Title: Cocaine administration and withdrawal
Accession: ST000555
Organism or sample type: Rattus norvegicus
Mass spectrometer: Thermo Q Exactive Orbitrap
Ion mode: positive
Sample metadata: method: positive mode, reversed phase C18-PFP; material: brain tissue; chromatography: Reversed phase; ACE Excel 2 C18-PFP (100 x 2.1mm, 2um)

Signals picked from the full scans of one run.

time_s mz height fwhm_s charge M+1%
373 327.0 2.5e4 3 - -
373 276.0 2.5e4 13 - -
373 254.8 7.1e4 19 - -
373 738.3 3.7e4 4 1 55
373 590.7 3.5e4 6 - -
373 682.4 2.2e4 7 - -
374 234.0 5.4e4 25 - -
374 849.5 3.3e4 13 - -
374 658.2 3.1e4 5 - -
374 536.2 2.9e4 6 - -
374 301.7 2.8e4 3 - -
374 684.3 2.8e4 4 - -
374 321.9 2.2e4 9 - -
374 288.8 7.9e4 7 - -
374 368.7 4.8e4 8 - -
374 315.0 3.9e4 7 - -
375 141.2 9.2e4 9 - -
375 700.2 7.7e4 4 - -
375 640.1 7.0e4 12 - -
375 701.2 5.8e4 3 1 34
375 604.3 5.6e4 11 - -
375 254.2 4.8e4 6 - -
375 667.2 4.7e4 9 - -
375 253.0 4.3e4 8 - -
375 218.1 4.3e4 15 - -
375 237.1 3.4e4 20 - -
375 320.0 3.3e4 5 - -
375 272.0 2.8e4 10 - -
375 264.1 2.7e4 5 - -
375 367.4 2.7e4 4 - -
375 345.1 2.6e4 9 - -
375 403.3 2.5e4 5 - -
375 556.2 2.5e4 3 - -
375 659.3 2.3e4 9 - -
375 316.0 2.2e4 5 - -
375 212.0 1.1e5 5 - -
375 300.4 9.5e4 10 - -
375 200.1 5.4e4 8 - -
375 279.0 5.2e4 9 - -
375 283.8 4.0e4 7 - -
375 267.0 3.8e4 6 - -
375 266.0 3.4e4 7 - -
375 252.2 3.2e4 5 - -
375 243.0 3.1e4 6 - -
375 261.0 2.8e4 9 - -
375 284.9 2.8e4 10 - -
375 306.9 2.8e4 9 - -
375 310.6 2.6e4 5 - -
375 88.2 2.6e4 14 - -
375 378.2 2.2e4 11 - -
375 311.9 2.2e4 8 - -
375 290.9 3.1e4 3 - -
375 301.9 2.5e4 15 - -
375 542.9 2.5e4 3 - -
375 537.2 2.4e4 9 - -
375 927.2 2.1e4 3 - -
376 326.6 4.5e4 2 - -
376 318.7 4.2e4 6 - -
376 297.1 4.1e4 7 - -
376 290.0 2.8e4 12 - -
376 250.1 2.6e4 15 - -
376 371.3 2.4e4 17 - -
376 777.5 2.3e4 3 - -
376 730.1 2.2e4 3 - -
376 420.2 2.1e4 5 - -
376 206.0 7.5e4 3 - -
376 340.7 3.0e4 6 - -
376 277.0 2.8e4 9 - -
376 302.9 2.5e4 14 - -
376 380.3 2.5e4 7 - -
376 443.0 2.3e4 3 - -
376 411.2 2.2e4 9 - -
377 172.2 1.0e5 7 - -
377 167.0 1.0e5 12 - -
377 176.1 5.5e4 3 - -
377 105.1 5.1e4 5 - -
377 286.9 4.1e4 12 - -
377 300.7 3.8e4 2 - -
377 268.1 3.7e4 14 - -
377 303.9 3.7e4 11 - -
377 221.1 3.4e4 12 - -
377 306.1 3.0e4 13 - -
377 298.9 2.9e4 13 - -
377 230.9 2.7e4 19 - -
377 318.0 2.6e4 9 - -
377 324.7 2.5e4 8 - -
377 431.9 2.4e4 2 - -
377 291.8 2.3e4 7 - -
377 339.7 2.3e4 12 - -
377 361.0 2.2e4 12 - -
377 449.6 2.1e4 5 - -
377 286.2 4.7e4 6 - -
377 219.0 4.5e4 2 - -
377 326.1 2.3e4 5 - -
377 273.8 2.3e4 4 - -
377 202.0 4.6e4 54 - -
377 220.1 4.1e4 19 - -
377 252.0 4.1e4 4 - -
377 293.1 3.3e4 10 - -
377 285.8 3.0e4 4 - -
